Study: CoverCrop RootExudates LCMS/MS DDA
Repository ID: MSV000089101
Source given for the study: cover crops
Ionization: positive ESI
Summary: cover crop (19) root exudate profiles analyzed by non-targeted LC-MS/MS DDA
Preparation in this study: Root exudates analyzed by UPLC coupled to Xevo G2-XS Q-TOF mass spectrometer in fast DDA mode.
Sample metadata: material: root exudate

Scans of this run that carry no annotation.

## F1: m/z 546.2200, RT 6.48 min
above 20% of base peak: 147.047 149.030 157.123 160.068 174.063 199.111 231.069 233.125 236.129 265.032 273.154 275.213 300.114 346.226 378.334 413.133 414.140 419.117 425.245 425.317 455.836 458.175 464.007 464.840 464.953 465.101 465.243 466.004 472.972 479.249 483.057 492.276 497.241 506.196 508.195 508.783

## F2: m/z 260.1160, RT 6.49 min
above 20% of base peak: 105.034 117.070 133.035 134.097 153.060 174.132 188.142 199.166 202.160 230.102 244.110 244.122 245.114 245.127
5-20%: 86.098 91.058 113.042 119.081 119.090 130.983 131.090 135.044 135.884 136.931 136.939 148.118 154.072 160.117 189.152 191.079 203.161 204.182 211.126 214.071 244.136 246.137

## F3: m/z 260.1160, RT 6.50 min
above 20% of base peak: 105.037 244.120 245.122
5-20%: 56.047 91.054 96.086 105.031 121.097 136.939 141.000 142.005 149.118 162.135 173.102 175.138 182.117 184.020 186.053 191.062 195.088 202.160 215.042 215.078 216.187 219.120 228.045 230.089 230.191 231.105 232.114 243.193 244.090 244.105 244.801 246.125 254.095

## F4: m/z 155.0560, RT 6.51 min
above 20% of base peak: 115.053 127.057 128.063 153.069
5-20%: 72.941 74.018 77.034 77.045 111.074 115.064 125.042 127.049 128.076 129.071 129.079 150.055 152.063
below 5%: 101.034 113.044 130.068

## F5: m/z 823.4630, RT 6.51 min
above 20% of base peak: 823.465
below 5%: 98.057 136.067 204.087 207.068 233.175 314.207 345.140 389.239 430.275 470.672 492.729 503.973 513.221 520.554 533.421 538.226 549.339 560.293 582.846 585.278 622.014 622.136 625.305 671.750 673.741 677.324 721.323 722.331 741.976 748.825 752.819 767.109 806.282 814.520 815.289

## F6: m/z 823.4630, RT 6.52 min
above 20% of base peak: 823.468
5-20%: 498.248
below 5%: 136.077 186.086 258.190 370.219 431.110 460.252 464.203 476.118 479.304 502.678 509.525 536.190 598.958 606.738 608.844 634.215 638.019 639.943 648.668 665.373 679.223 696.303 720.729 750.491 760.300 767.690 777.264 777.722 794.852 807.184 807.414 809.289 810.798 816.420

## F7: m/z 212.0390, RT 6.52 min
above 20% of base peak: 65.038 88.952 93.034 129.074 130.075 154.067 183.115 184.080
5-20%: 72.086 81.069 83.007 83.054 84.962 92.058 94.037 94.045 95.043 105.071 114.983 120.039 120.044 129.066 131.057 134.036 141.064 141.076 156.084 166.074 167.076 169.062 169.100 179.091 182.066 183.076 194.101 194.114

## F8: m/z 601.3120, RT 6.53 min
above 20% of base peak: 151.147 171.105 247.135 255.250 311.151 329.127 330.122 336.203 343.670 348.222 351.081 367.108 397.237 408.118 411.185 436.088 436.478 458.181 459.295 462.812 474.460 489.281 502.400 502.759 518.234 519.091 529.162 541.255 543.194 543.973 558.338 561.077 566.431 584.337 590.171 590.232

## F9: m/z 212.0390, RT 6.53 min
above 20% of base peak: 93.071 105.070 119.060 120.046 120.053 128.072 153.115 155.135 167.041 167.070 168.081 169.104 173.099 182.065 183.074 184.079
5-20%: 65.046 79.051 84.953 89.914 89.926 91.053 92.061 95.090 107.081 115.054 121.050 127.048 129.076 156.074 157.074 168.090 183.087 185.087 196.088 196.118

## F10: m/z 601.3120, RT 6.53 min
above 20% of base peak: 601.310
5-20%: 103.046 148.072 152.103 159.093 166.094 169.126 199.094 231.109 236.121 244.120 295.186 354.246 365.090 373.229 380.009 414.148 415.095 467.129 488.285 491.266 515.203 520.181 521.193 523.784 537.309 538.229 555.260 565.393 572.979 583.276

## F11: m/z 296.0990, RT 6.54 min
above 20% of base peak: 107.051 190.084 190.093
5-20%: 76.040 132.085 170.120 191.085 197.141 202.088 203.086 209.091 212.120 217.079 223.180 242.086 254.125 254.199 279.208 281.103
below 5%: 88.041 120.084 124.121 130.070 135.123 153.062 153.130 165.125 167.098 174.089 176.947 180.066 202.965 209.047 209.083 214.201 236.118

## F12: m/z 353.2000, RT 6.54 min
above 20% of base peak: 313.102 313.111
5-20%: 71.049 91.056 111.086 135.075 147.097 147.116 149.102 176.063 177.081 179.102 197.049 207.124 216.188 221.100 226.176 239.182 242.076 251.165 252.128 253.116 262.178 263.147 271.141 272.133 293.171 306.221 307.185 311.264 312.188 313.129 335.059 335.210 335.236
below 5%: 154.979

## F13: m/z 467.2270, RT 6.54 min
above 20% of base peak: 277.236 328.280 339.169 346.295 352.162 379.224 387.269 423.277 439.197 449.267 458.252 458.737 467.224
5-20%: 74.056 105.068 125.095 144.081 153.054 160.867 202.051 208.094 211.078 215.125 229.157 238.145 269.199 353.159 364.128 368.272 377.723 383.081 385.110 390.170 404.257 410.325 449.255

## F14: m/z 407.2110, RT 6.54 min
above 20% of base peak: 107.046 109.098 112.115 124.113 133.080 144.045 165.129 175.119 180.065 191.173 193.136 199.149 207.082 209.085 220.172 222.996 245.127 248.124 280.124 283.169 290.055 293.828 306.084 309.105 317.149 326.259 335.267 350.211 366.198 367.113 367.136 367.180 378.215 389.212 389.223 390.286

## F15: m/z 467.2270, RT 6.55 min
above 20% of base peak: 156.109 210.156 293.118 295.235 328.290 346.293 371.171 387.264 388.254 407.192
5-20%: 86.096 129.054 129.074 152.055 165.127 185.019 197.125 214.171 215.125 232.067 243.088 274.194 294.201 297.114 339.179 343.805 346.309 351.210 370.688 386.262 388.279 420.328 422.176 427.163 427.212 449.291

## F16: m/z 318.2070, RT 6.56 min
above 20% of base peak: 236.164
5-20%: 237.168
below 5%: 97.067 120.078 146.876 149.028 149.070 152.068 161.094 180.101 181.116 190.159 205.152 219.199 237.181 245.192 253.037 272.209 300.271

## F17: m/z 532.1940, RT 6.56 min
above 20% of base peak: 383.172 410.172 410.193
5-20%: 110.038 118.090 148.081 265.239 347.184 384.169 384.194 401.180 411.188 491.231 501.330 505.199
below 5%: 112.118 133.089 153.135 196.129 225.148 254.115 276.084 281.135 291.075 325.099 345.783 356.924 362.166 388.232 397.312 399.174 435.677 437.136 468.313 493.070 497.305

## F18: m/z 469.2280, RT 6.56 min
above 20% of base peak: 112.120 114.090 115.083 168.072 174.113 207.148 238.191 243.127 256.197 259.129 288.180 299.091 319.203 368.096 393.080 395.284 398.288 423.332
5-20%: 107.051 121.026 142.124 186.090 221.053 256.146 315.180 318.163 329.293 346.295 348.303 354.144 361.798 410.263 411.255 423.038 428.155 452.265

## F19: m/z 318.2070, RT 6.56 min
above 20% of base peak: 236.167
5-20%: 102.075 237.167
below 5%: 113.111 121.090 132.041 135.011 138.053 138.058 161.103 167.089 199.116 203.022 219.185 222.038 226.996 229.099 231.082 237.042 255.219 256.175 278.145 278.218 300.191

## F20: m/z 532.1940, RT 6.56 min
above 20% of base peak: 159.119 383.168 410.171
5-20%: 89.063 104.104 121.072 180.143 184.171 218.143 285.197 299.153 331.166 360.791 374.213 386.154 400.258 404.199 407.408 410.187 412.192 415.216 423.238 430.237 451.193 456.239 472.269 474.219 488.301 489.766 502.206 510.250 515.254 519.357
below 5%: 269.030 361.077 371.109

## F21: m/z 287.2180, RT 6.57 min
above 20% of base peak: 123.094 205.169
5-20%: 93.040 124.095 205.189 206.177 240.119 241.168 270.230
below 5%: 55.050 79.053 83.055 86.056 106.088 108.051 146.046 146.946 162.053 163.122 170.111 175.016 175.077 187.075 188.062 189.088 205.993 214.126 225.140 246.109 248.099 255.132 257.117 259.101 270.169 270.216 271.133

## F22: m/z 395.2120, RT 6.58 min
above 20% of base peak: 112.111 112.121 114.058 118.055 133.102 136.078 149.167 163.083 166.126 171.123 172.115 182.878 195.181 207.107 217.098 229.028 233.855 243.112 248.112 251.139 255.164 256.005 264.175 265.250 278.097 286.156 295.157 303.225 312.254 314.119 319.159 322.205 331.255 354.136 367.151 377.187

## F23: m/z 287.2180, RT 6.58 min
above 20% of base peak: 123.090 123.097 205.167 205.179 206.175
5-20%: 91.055 103.009 119.020 121.019 123.120 124.084 124.091 124.100 149.095 153.043 169.107 174.131 181.109 184.112 185.137 187.146 198.059 204.986 205.067 205.933 207.076 214.159 241.118 243.190 252.185 258.089 269.104 272.125 273.160
below 5%: 144.063 145.067

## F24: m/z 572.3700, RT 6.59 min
above 20% of base peak: 208.168 209.174 347.223 554.386
5-20%: 110.979 124.122 138.130 140.069 163.993 180.144 183.055 208.180 216.075 226.168 243.137 244.148 249.158 251.136 268.236 283.166 285.203 287.201 293.174 358.190 372.287 393.188 407.211 426.047 431.217 443.163 502.250 514.779 533.273 555.055 555.411 572.364

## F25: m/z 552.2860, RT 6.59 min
above 20% of base peak: 250.095 472.354 473.360
5-20%: 128.073 153.095 162.039 231.098 291.083 308.187 328.199 330.091 338.172 341.166 345.206 345.255 354.166 360.191 363.184 391.212 403.084 403.240 411.397 422.687 432.255 468.242 472.288 473.381 475.665 481.247 503.354 506.312 511.272 511.323 516.217 524.381

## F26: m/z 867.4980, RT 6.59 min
above 20% of base peak: 867.496
5-20%: 504.231 585.931 820.346
below 5%: 183.113 300.071 314.995 330.201 539.368 547.159 569.176 608.065 620.145 622.317 642.264 647.855 660.239 662.734 694.346 714.240 718.976 721.439 749.084 765.796 781.239 795.271 804.966 814.402 820.432 821.637 824.400 835.900 851.100 858.384 858.931 859.482

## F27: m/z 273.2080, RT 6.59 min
above 20% of base peak: 83.086 105.068 129.069 131.088 133.049 133.067 142.073 145.100 146.006 156.022 156.081 157.102 158.110 161.107 161.120 163.112 170.107 171.085 172.079 172.093 172.934 173.123 191.082 191.127 195.077 202.081 214.122 228.230 228.239 232.166 242.181 243.186 243.212 246.065 255.193 256.202

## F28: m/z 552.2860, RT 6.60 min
above 20% of base peak: 125.063 126.135 213.101 254.114 325.018 386.102 402.232 472.349 472.369 488.198 510.294 533.323 534.233
5-20%: 90.980 112.112 115.090 171.102 178.165 193.068 221.106 268.134 274.112 285.111 320.157 327.122 350.268 369.137 390.902 403.199 410.387 425.696 427.173 437.310 438.237 471.187 505.686

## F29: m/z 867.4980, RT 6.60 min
above 20% of base peak: 117.094 137.055 241.120 265.120 278.223 369.036 389.767 416.102 455.314 472.239 472.695 521.266 571.343 586.262 601.150 640.266 669.238 683.374 690.905 697.344 703.314 725.922 750.288 763.189 769.539 780.134 781.872 817.817 818.112 860.423

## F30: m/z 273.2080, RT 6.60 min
above 20% of base peak: 82.067 92.058 105.070 108.910 119.087 129.030 129.068 131.088 136.086 145.100 147.121 155.050 155.119 160.059 160.111 161.091 161.101 181.085 184.043 184.126 185.135 185.203 191.141 191.165 199.073 199.147 203.168 213.122 217.135 228.135 228.185 229.177 231.102 233.003 257.210
5-20%: 93.069

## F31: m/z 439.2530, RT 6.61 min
above 20% of base peak: 256.222 256.232 257.235 265.121
5-20%: 105.038 125.099 133.093 146.074 149.021 151.121 207.067 211.029 212.202 234.269 238.210 238.223 256.264 266.113 273.976 352.230 393.192 398.197 422.302
below 5%: 130.091 149.030 183.128 207.077 212.060 229.011 250.058 256.891 257.210 340.156 357.216 393.229 435.875

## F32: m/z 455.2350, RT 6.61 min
above 20% of base peak: 108.087 112.114 131.068 149.032 207.068 265.100 265.112 275.212 293.218 296.162 357.288 373.113 382.179 384.700 411.324
5-20%: 81.071 83.084 97.050 137.066 156.116 205.136 213.134 215.090 215.127 231.122 261.184 275.221 285.182 312.997 319.146 339.073 363.186 369.145 372.993 393.262 409.323

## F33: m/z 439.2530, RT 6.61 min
above 20% of base peak: 256.233 257.232 265.108
5-20%: 112.111 120.082 122.060 160.117 207.066 224.080 228.034 263.146 315.154 317.179 323.064 359.126 371.200 380.169 393.211
below 5%: 114.090 125.093 157.081 212.087 257.190 266.111 275.197 285.211 307.155 315.187 321.064 323.193 358.218 379.284 381.149 390.171 403.270 422.338

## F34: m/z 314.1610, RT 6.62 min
above 20% of base peak: 232.115
5-20%: 92.066 159.083 160.082 160.095 233.108 233.119
below 5%: 85.036 91.053 91.062 95.023 107.056 116.054 127.114 131.087 142.980 144.045 151.073 157.120 159.075 161.088 161.979 186.094 212.127 213.094 213.143 230.915 238.081 240.178 264.920 296.176 296.238 299.166

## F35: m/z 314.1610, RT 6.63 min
above 20% of base peak: 159.085 160.084 232.114 253.164
5-20%: 116.061 121.067 131.090 158.106 159.075 167.061 185.096 186.095 201.200 225.135 231.100 233.114 233.124 233.165
below 5%: 127.003 127.116 131.940 133.103 143.078 145.052 145.064 155.145 161.138 167.086 169.161 170.099 192.026 201.121 229.103 250.178 297.143 314.161

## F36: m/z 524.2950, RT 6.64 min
above 20% of base peak: 390.301 402.283 402.302 403.284 524.297
5-20%: 107.086 114.096 116.071 128.069 151.083 165.127 207.071 221.110 228.130 234.222 255.185 256.240 257.113 311.818 318.206 342.276 351.191 353.113 366.148 384.282 418.951 437.018 443.225 447.280 448.679 480.152 495.254 507.312 508.211 515.274 515.483

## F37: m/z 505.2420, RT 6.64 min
above 20% of base peak: 125.063 136.052 173.094 189.097 199.036 209.125 229.166 238.224 244.194 254.114 261.150 264.195 283.249 298.183 304.160 317.147 333.348 343.194 352.252 355.698 363.234 390.223 407.243 414.201 420.227 423.144 464.192 465.985 487.285 505.246
5-20%: 180.085 361.142 415.285 486.840

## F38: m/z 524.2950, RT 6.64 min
above 20% of base peak: 123.049 133.088 332.265 335.159 402.284 524.292
5-20%: 121.100 132.054 165.095 184.075 198.155 199.147 214.145 248.071 282.118 286.244 288.195 289.178 303.088 320.871 342.272 369.170 376.964 390.815 397.091 409.166 413.260 420.190 423.090 450.144 456.214 462.756 482.155 489.246

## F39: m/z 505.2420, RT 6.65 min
above 20% of base peak: 100.078 164.123 165.137 173.102 209.114 255.206 270.209 279.176 300.890 305.137 307.308 310.150 316.068 323.323 343.162 343.211 351.139 353.118 357.675 362.140 382.102 383.186 389.220 392.314 401.220 401.466 418.734 433.092 442.270 446.692 450.114 460.165 462.179 469.282 476.256 477.096

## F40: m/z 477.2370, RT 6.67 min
above 20% of base peak: 297.291 349.207
5-20%: 100.116 136.063 280.187 280.202 297.220 298.230 298.296 325.007 332.199 360.149 377.282 379.297 380.301 395.285 401.726 419.213 460.194
below 5%: 197.207 252.194 252.215 253.113 279.201 280.257 280.266 281.155 281.271 313.178 316.065 328.161 393.215 397.281 433.124 437.233 477.243
